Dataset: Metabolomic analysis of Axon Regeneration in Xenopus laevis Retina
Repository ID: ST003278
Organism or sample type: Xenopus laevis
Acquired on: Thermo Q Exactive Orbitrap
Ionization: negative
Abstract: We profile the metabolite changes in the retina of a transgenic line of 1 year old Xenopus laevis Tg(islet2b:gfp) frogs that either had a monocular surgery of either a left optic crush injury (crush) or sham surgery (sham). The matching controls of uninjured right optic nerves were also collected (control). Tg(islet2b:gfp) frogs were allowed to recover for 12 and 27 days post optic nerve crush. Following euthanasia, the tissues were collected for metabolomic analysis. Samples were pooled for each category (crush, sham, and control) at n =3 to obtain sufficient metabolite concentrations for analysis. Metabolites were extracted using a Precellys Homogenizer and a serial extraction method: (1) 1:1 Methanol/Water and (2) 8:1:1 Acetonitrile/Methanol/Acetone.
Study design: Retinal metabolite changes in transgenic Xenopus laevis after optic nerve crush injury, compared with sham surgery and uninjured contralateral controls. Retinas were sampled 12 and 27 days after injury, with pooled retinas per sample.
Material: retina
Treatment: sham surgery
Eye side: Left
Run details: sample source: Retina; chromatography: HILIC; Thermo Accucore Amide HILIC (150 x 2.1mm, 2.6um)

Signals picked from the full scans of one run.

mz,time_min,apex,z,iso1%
174.9554,9.82,1.0e4,-,-
421.2270,9.82,4.7e3,-,-
87.7094,9.82,1.5e3,-,-
789.3844,9.83,2.1e3,-,-
174.9553,9.90,6.3e3,-,-
87.7093,9.92,1.7e3,-,-
132.8668,9.94,8.0e3,-,-
180.9724,9.94,7.9e3,-,-
190.9279,9.99,1.3e4,-,-
160.9753,9.99,1.4e3,-,-
188.9711,10.01,5.3e3,-,-
105.0181,10.01,5.0e3,-,-
226.9658,10.01,3.4e3,-,-
238.9316,10.01,2.5e3,-,-
87.7081,10.01,1.7e3,-,-
160.8417,10.04,2.8e4,-,-
80.9736,10.04,2.1e4,-,-
174.9554,10.06,3.2e4,-,-
172.0873,10.06,3.1e4,-,-
158.9777,10.06,1.0e4,-,-
128.9585,10.06,9.1e3,-,-
158.8459,10.06,9.1e3,-,-
248.9605,10.06,8.9e3,-,-
258.9159,10.06,6.0e3,-,-
189.9310,10.06,5.3e3,-,-
170.9435,10.06,5.2e3,-,-
184.8859,10.06,4.7e3,-,-
126.8800,10.06,4.6e3,-,-
136.8621,10.06,4.2e3,-,-
316.9481,10.06,4.0e3,-,-
172.9935,10.06,3.8e3,-,-
146.9377,10.06,3.4e3,-,-
203.9468,10.06,2.9e3,-,-
170.8325,10.06,2.8e3,-,-
179.9021,10.06,2.5e3,-,-
148.9488,10.06,2.4e3,-,-
257.9191,10.06,2.3e3,-,-
124.0063,10.06,2.2e3,-,-
182.8961,10.06,2.2e3,-,-
215.0325,10.06,2.2e3,-,-
168.8355,10.06,2.2e3,-,-
129.9748,10.06,2.1e3,-,-
264.9347,10.06,2.1e3,-,-
187.8604,10.06,1.9e3,-,-
272.9319,10.06,1.9e3,-,-
326.9038,10.06,1.8e3,-,-
136.9088,10.06,1.8e3,-,-
128.8770,10.06,1.7e3,-,-
169.8732,10.06,1.7e3,-,-
324.9469,10.06,1.7e3,-,-
171.8704,10.06,1.6e3,-,-
172.8295,10.06,1.6e3,-,-
218.9631,10.06,1.5e3,-,-
210.9313,10.06,1.4e3,-,-
180.9724,10.08,2.2e4,-,-
170.8701,10.08,1.9e4,-,-
208.0643,10.08,1.5e4,1,11
172.8672,10.08,1.2e4,-,-
119.0339,10.08,9.4e3,-,-
180.8990,10.08,8.7e3,-,-
204.9437,10.08,8.6e3,-,-
127.0002,10.08,8.1e3,-,-
421.2270,10.08,5.6e3,-,-
208.9342,10.08,4.2e3,-,-
166.8324,10.08,3.9e3,-,-
196.9465,10.08,3.4e3,-,-
235.0835,10.08,3.4e3,-,-
256.9593,10.08,3.0e3,-,-
172.9406,10.08,2.4e3,-,-
186.8830,10.08,2.4e3,-,-
232.9146,10.08,2.2e3,-,-
130.9563,10.08,2.1e3,-,-
194.9148,10.08,2.0e3,-,-
330.9639,10.08,1.9e3,-,-
119.9459,10.08,1.7e3,-,-
206.9441,10.08,1.5e3,-,-
96.9864,10.10,1.6e3,-,-
344.9793,10.10,1.5e3,-,-
87.7098,10.11,1.4e3,-,-
248.8871,10.13,2.3e3,-,-
84.9499,10.13,1.8e3,-,-
105.0181,10.15,3.1e4,-,-
82.9706,10.15,1.8e4,-,-
180.9724,10.15,1.6e4,-,-
102.9556,10.15,1.2e4,-,-
82.9529,10.15,6.6e3,-,-
104.9527,10.15,3.9e3,-,-
94.9893,10.15,3.5e3,-,-
89.0231,10.15,3.4e3,-,-
107.9927,10.15,2.9e3,-,-
94.9238,10.15,2.8e3,-,-
92.9268,10.15,2.7e3,-,-
137.0082,10.15,2.4e3,-,-
96.9589,10.15,2.0e3,-,-
105.9593,10.15,1.8e3,-,-
384.9358,10.24,2.2e3,-,-
174.9554,10.25,2.8e4,-,-
180.9724,10.25,1.8e4,-,-
102.9556,10.25,1.1e4,-,-
119.0338,10.25,9.1e3,-,-
248.9605,10.25,8.8e3,-,-
242.9435,10.25,7.6e3,-,-
127.0002,10.25,6.8e3,-,-
128.9585,10.25,6.8e3,-,-
134.8639,10.25,5.9e3,-,-
164.9265,10.25,5.3e3,-,-
194.9882,10.25,2.5e3,-,-
262.9763,10.25,2.5e3,-,-
140.9851,10.25,2.4e3,-,-
166.9236,10.25,1.7e3,-,-
105.0181,10.27,3.5e4,-,-
218.0932,10.27,3.6e3,-,-
789.3842,10.27,1.8e3,-,-
87.7087,10.29,1.4e3,-,-
310.9313,10.31,1.9e3,-,-
188.9712,10.32,7.7e3,-,-
87.7149,10.34,2.0e3,-,-
87.7114,10.38,2.3e3,-,-
789.4008,10.41,1.7e3,-,-
128.9585,10.43,3.1e3,-,-
80.9735,10.44,1.1e4,-,-
164.8353,10.48,2.2e4,-,-
105.0181,10.48,2.2e4,-,-
190.9279,10.48,1.6e4,-,-
82.9706,10.48,1.3e4,-,-
172.0872,10.50,2.9e4,-,-
180.9724,10.50,2.3e4,-,-
248.9604,10.50,1.4e4,-,-
188.9711,10.50,1.2e4,-,-
134.8638,10.50,7.1e3,-,-
316.9481,10.50,6.2e3,-,-
208.9342,10.50,3.0e3,-,-
166.9236,10.50,2.9e3,-,-
264.9346,10.50,2.7e3,-,-
130.9563,10.50,2.3e3,-,-
102.9556,10.55,1.2e4,-,-
170.9435,10.55,3.3e3,-,-
232.9146,10.55,3.3e3,-,-
113.9878,10.55,3.2e3,-,-
262.9763,10.55,3.1e3,-,-
146.9376,10.55,2.9e3,-,-
126.8799,10.55,2.3e3,-,-
324.9468,10.55,2.3e3,-,-
330.9639,10.55,2.1e3,-,-
318.9299,10.55,1.9e3,-,-
119.9459,10.55,1.7e3,-,-
215.0325,10.55,1.6e3,-,-
320.8866,10.55,1.6e3,-,-
164.8353,10.57,3.7e4,-,-
170.8701,10.57,2.3e4,-,-
208.0643,10.57,2.1e4,1,12
92.0058,10.57,2.0e4,-,-
132.8668,10.57,1.7e4,-,-
119.0339,10.57,1.4e4,-,-
172.8672,10.57,1.4e4,-,-
204.9437,10.57,1.4e4,-,-
242.9435,10.57,1.4e4,-,-
128.9585,10.57,1.2e4,-,-
134.8638,10.57,1.1e4,-,-
180.8990,10.57,1.1e4,-,-
82.9529,10.57,1.0e4,-,-
421.2269,10.57,9.3e3,1,26
127.0002,10.57,9.0e3,-,-
164.9265,10.57,9.0e3,-,-
93.0067,10.57,8.4e3,-,-
134.8651,10.57,8.2e3,-,-
158.9777,10.57,7.8e3,-,-
91.0009,10.57,7.5e3,-,-
158.8459,10.57,7.4e3,-,-
218.0932,10.57,7.1e3,-,-
256.9593,10.57,6.3e3,-,-
136.8621,10.57,6.2e3,-,-
184.8859,10.57,6.2e3,-,-
258.9159,10.57,5.6e3,-,-
189.9310,10.57,5.1e3,-,-
186.8829,10.57,4.8e3,-,-
235.0836,10.57,4.6e3,-,-
105.9593,10.57,4.3e3,-,-
140.9851,10.57,4.2e3,-,-
94.9893,10.57,4.2e3,-,-
166.8324,10.57,4.1e3,-,-
194.9882,10.57,4.1e3,-,-
202.9870,10.57,4.1e3,-,-
173.0907,10.57,3.6e3,-,-
107.9927,10.57,3.6e3,-,-
194.9148,10.57,3.6e3,-,-
89.0232,10.57,3.5e3,-,-
182.8961,10.57,3.4e3,-,-
238.9316,10.57,3.3e3,-,-
196.9465,10.57,3.1e3,-,-
272.9317,10.57,3.0e3,-,-
137.0082,10.57,2.9e3,-,-
172.9934,10.57,2.9e3,-,-
265.1481,10.57,2.8e3,-,-
248.8870,10.57,2.7e3,-,-
129.9747,10.57,2.6e3,-,-
84.9499,10.57,2.6e3,-,-
203.9468,10.57,2.6e3,-,-
310.9315,10.57,2.6e3,-,-
92.9268,10.57,2.5e3,-,-
94.9239,10.57,2.4e3,-,-
178.9423,10.57,2.4e3,-,-
344.9792,10.57,2.2e3,-,-
168.8355,10.57,2.2e3,-,-
226.9658,10.57,2.2e3,-,-
212.9789,10.57,2.2e3,-,-
172.8295,10.57,2.2e3,-,-
172.9406,10.57,2.0e3,-,-
218.9595,10.57,1.9e3,-,-
187.8604,10.57,1.9e3,-,-
192.9283,10.57,1.8e3,-,-
75.0075,10.57,1.6e3,-,-
270.9751,10.57,1.6e3,-,-
257.9192,10.57,1.6e3,-,-
136.8609,10.57,1.6e3,-,-
135.0288,10.57,1.6e3,-,-
206.9442,10.57,1.6e3,-,-
154.8976,10.57,1.4e3,-,-
214.1346,10.57,1.4e3,-,-
179.9021,10.57,1.4e3,-,-
87.7120,10.58,1.6e3,-,-
244.9854,10.60,1.9e3,-,-
334.9024,10.60,1.8e3,-,-
218.9632,10.60,1.5e3,-,-
87.7182,10.67,1.4e3,-,-
789.3834,10.78,1.7e3,-,-
180.9724,10.85,1.6e4,-,-
102.9556,10.85,7.4e3,-,-
242.9435,10.85,5.2e3,-,-
190.9278,10.85,4.3e3,-,-
134.8638,10.85,3.8e3,-,-
87.7108,10.85,1.7e3,-,-
172.0873,10.93,2.7e4,-,-
174.9554,10.93,2.3e4,-,-
180.9724,10.93,2.3e4,-,-
119.0339,10.93,1.9e4,-,-
421.2270,10.93,9.5e3,-,-
128.9585,10.93,9.3e3,-,-
127.0002,10.93,8.5e3,-,-
248.9606,10.93,7.2e3,-,-
235.0836,10.93,3.0e3,-,-
789.4177,10.93,1.7e3,-,-
330.9640,10.93,1.4e3,-,-
789.3821,11.02,1.4e3,-,-
190.9279,11.07,3.3e4,-,-
172.0873,11.07,3.2e4,-,-
174.9554,11.07,3.0e4,-,-
132.8668,11.07,2.3e4,-,-
208.0643,11.07,1.8e4,-,-
204.9437,11.07,1.6e4,-,-
180.8990,11.07,1.2e4,-,-
248.9605,11.07,8.7e3,-,-
119.0339,11.14,1.7e4,-,-
218.0932,11.14,6.2e3,-,-
262.9763,11.14,4.6e3,-,-
209.0677,11.14,2.0e3,-,-
87.7108,11.21,1.4e3,-,-
789.3947,11.25,1.6e3,-,-
119.0339,11.30,2.9e3,-,-
789.4086,11.30,1.5e3,-,-
105.0182,11.39,3.9e4,-,-
132.8668,11.39,3.8e4,-,-
190.9280,11.39,3.6e4,-,-
170.8702,11.39,3.2e4,-,-
208.0644,11.39,2.9e4,-,-
174.9555,11.39,2.9e4,-,-
204.9438,11.39,1.9e4,-,-
119.0339,11.39,1.7e4,-,-
421.2270,11.39,1.7e4,-,-
158.8459,11.39,1.6e4,-,-
180.8991,11.39,1.6e4,-,-
82.9707,11.39,1.2e4,-,-
136.8621,11.39,1.2e4,-,-
127.0002,11.39,1.2e4,-,-
128.9585,11.39,1.1e4,-,-
210.0614,11.39,9.3e3,-,-
82.9529,11.39,8.9e3,-,-
235.0836,11.39,8.8e3,-,-
189.9310,11.39,8.7e3,-,-
248.9605,11.39,8.3e3,-,-
242.9435,11.39,7.6e3,-,-
170.9435,11.39,6.0e3,-,-
187.8605,11.39,5.9e3,-,-
316.9480,11.39,4.3e3,-,-
136.8609,11.39,4.2e3,-,-
158.9902,11.39,3.3e3,-,-
87.7120,11.39,1.4e3,-,-
134.8638,11.42,6.0e3,-,-
132.8668,11.51,3.8e4,-,-
190.9279,11.51,3.3e4,-,-
208.0643,11.51,2.9e4,-,-
170.8701,11.51,2.7e4,-,-
174.9554,11.51,2.4e4,-,-
134.8639,11.51,2.3e4,-,-
119.0339,11.51,1.8e4,-,-
92.0058,11.51,1.7e4,-,-
134.8650,11.51,1.6e4,-,-
172.8672,11.51,1.6e4,-,-
128.9585,11.51,1.2e4,-,-
188.9712,11.51,9.2e3,-,-
248.9604,11.51,8.8e3,-,-
210.0613,11.51,8.6e3,-,-
189.9310,11.51,8.2e3,-,-
421.2269,11.51,6.7e3,-,-
166.8324,11.51,6.7e3,-,-
163.8386,11.51,6.4e3,-,-
161.8415,11.51,6.3e3,-,-
93.0067,11.51,6.1e3,-,-
187.8604,11.51,4.6e3,-,-
194.9882,11.51,4.3e3,-,-
170.9435,11.51,4.2e3,-,-
107.9927,11.51,3.8e3,-,-
105.9593,11.51,3.6e3,-,-
262.9762,11.51,3.4e3,-,-
179.9021,11.51,3.2e3,-,-
159.8443,11.51,2.8e3,-,-
169.8732,11.51,2.4e3,-,-
171.8703,11.51,2.1e3,-,-
138.8591,11.51,1.7e3,-,-
197.8074,11.56,1.6e4,-,-
195.8103,11.58,3.1e4,-,-
197.8074,11.60,3.8e4,-,-
87.7118,11.63,2.0e3,-,-
119.0339,11.65,7.1e3,-,-
82.9706,11.65,6.6e3,-,-
132.8668,11.67,3.2e4,-,-
134.8639,11.67,2.1e4,-,-
190.9279,11.67,1.8e4,-,-
134.8650,11.67,1.5e4,-,-
170.8701,11.67,1.4e4,-,-
92.0058,11.67,1.4e4,-,-
180.9724,11.67,1.3e4,-,-
174.9554,11.67,1.3e4,-,-
158.8459,11.67,1.2e4,-,-
136.8621,11.67,8.6e3,-,-
172.8672,11.67,8.5e3,-,-
204.9437,11.67,7.3e3,-,-
180.8990,11.67,7.1e3,-,-
161.8416,11.67,6.6e3,-,-
248.9604,11.67,6.4e3,-,-
93.0067,11.67,6.3e3,-,-
128.9585,11.67,6.2e3,-,-
127.0002,11.67,6.1e3,-,-
189.9311,11.67,5.3e3,-,-
189.8575,11.67,4.8e3,-,-
107.9927,11.67,4.7e3,-,-
136.8609,11.67,4.6e3,-,-
188.9712,11.67,4.3e3,-,-
155.8733,11.67,3.3e3,-,-
203.9468,11.67,3.3e3,-,-
179.9021,11.67,3.1e3,-,-
92.9268,11.67,3.1e3,-,-
170.9435,11.67,3.0e3,-,-
94.9893,11.67,2.8e3,-,-
94.9239,11.67,2.4e3,-,-
421.2270,11.67,2.3e3,-,-
242.9435,11.67,2.2e3,-,-
169.8732,11.67,2.1e3,-,-
129.9748,11.67,1.6e3,-,-
238.9315,11.67,1.5e3,-,-
138.8591,11.67,1.4e3,-,-
87.7128,11.68,1.7e3,-,-
82.9528,11.72,2.3e4,-,-
789.4298,11.77,1.5e3,-,-
82.9528,11.81,2.4e4,-,-
244.9854,11.81,5.1e3,-,-
110.9988,11.81,1.6e3,-,-
201.8016,11.82,1.8e4,-,-
153.9913,11.82,2.5e3,-,-
298.0966,11.82,1.4e3,-,-
134.8639,11.84,3.0e4,-,-
92.0058,11.84,2.5e4,-,-
128.9585,11.84,1.3e4,-,-
177.8441,11.84,2.4e3,-,-
203.7986,11.84,2.2e3,-,-
87.7169,11.84,1.6e3,-,-
87.7138,11.86,1.7e3,-,-
158.8459,11.88,3.5e4,-,-
126.8800,11.88,6.5e3,-,-
171.8703,11.88,2.7e3,-,-
223.8492,11.88,2.7e3,-,-
257.9191,11.88,1.7e3,-,-
202.9870,11.88,1.6e3,-,-
193.8150,11.89,9.5e3,-,-
134.8936,11.89,4.7e3,-,-
170.8701,11.91,3.7e4,-,-
82.9707,11.91,3.6e4,-,-
134.8643,11.91,3.2e4,-,-
204.9437,11.91,2.4e4,-,-
119.0339,11.91,2.1e4,-,-
180.9724,11.91,1.6e4,-,-
93.0067,11.91,1.3e4,-,-
127.0002,11.91,9.7e3,-,-
194.9148,11.91,8.5e3,-,-
186.8830,11.91,6.9e3,-,-
219.8550,11.91,6.2e3,-,-
218.9595,11.91,5.7e3,-,-
170.9435,11.91,5.3e3,-,-
203.9468,11.91,5.2e3,-,-
137.0082,11.91,4.5e3,-,-
